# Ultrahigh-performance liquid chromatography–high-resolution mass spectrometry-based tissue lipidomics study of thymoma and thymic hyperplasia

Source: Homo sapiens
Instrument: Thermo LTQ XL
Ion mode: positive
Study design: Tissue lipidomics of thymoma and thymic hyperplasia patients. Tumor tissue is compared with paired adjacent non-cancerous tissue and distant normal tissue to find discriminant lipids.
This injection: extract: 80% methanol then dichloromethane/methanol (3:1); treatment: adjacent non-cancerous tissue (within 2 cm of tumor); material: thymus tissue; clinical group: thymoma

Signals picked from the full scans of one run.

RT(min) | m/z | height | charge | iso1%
15.51 | 628.599 | 3.6e3 | - | -
15.52 | 846.691 | 1.4e4 | 1 | 41
15.52 | 872.707 | 1.3e4 | 1 | 64
15.52 | 968.824 | 9.4e3 | 1 | 68
15.52 | 716.588 | 4.4e3 | - | -
15.52 | 139.050 | 3.9e3 | - | -
15.54 | 912.763 | 6.2e4 | 1 | 51
15.54 | 738.658 | 5.1e4 | 1 | 39
15.54 | 710.627 | 3.5e4 | 1 | 36
15.54 | 833.840 | 1.2e4 | 1 | 46
15.54 | 121.119 | 5.7e3 | - | -
15.56 | 764.674 | 5.3e4 | 1 | 48
15.56 | 736.642 | 3.7e4 | 1 | 39
15.56 | 859.855 | 4.1e3 | - | -
15.56 | 602.584 | 4.1e3 | - | -
15.57 | 892.783 | 5.8e3 | - | -
15.57 | 831.728 | 3.3e3 | - | -
15.59 | 109.255 | 6.8e4 | - | -
15.59 | 1031.285 | 1.6e4 | 1 | 89
15.59 | 112.036 | 1.5e4 | - | -
15.59 | 982.247 | 1.4e4 | - | -
15.59 | 981.316 | 1.3e4 | 1 | 70
15.59 | 112.147 | 1.1e4 | - | -
15.59 | 196.780 | 1.0e4 | - | -
15.59 | 981.229 | 9.6e3 | 1 | 96
15.59 | 1036.336 | 7.0e3 | 1 | 67
15.59 | 981.370 | 4.9e3 | - | -
15.59 | 924.786 | 3.7e3 | - | -
15.59 | 245.072 | 3.6e3 | - | -
15.61 | 806.684 | 5.3e3 | - | -
15.61 | 429.279 | 4.3e3 | - | -
15.61 | 965.870 | 3.6e3 | - | -
15.62 | 788.673 | 3.3e4 | 1 | 45
15.62 | 695.700 | 2.8e4 | 1 | 43
15.62 | 966.809 | 1.5e4 | 1 | 42
15.62 | 560.574 | 1.2e4 | 1 | 36
15.62 | 273.493 | 7.9e3 | - | -
15.62 | 1021.300 | 6.8e3 | 1 | 98
15.62 | 930.808 | 3.4e3 | - | -
15.64 | 762.658 | 2.5e4 | - | -
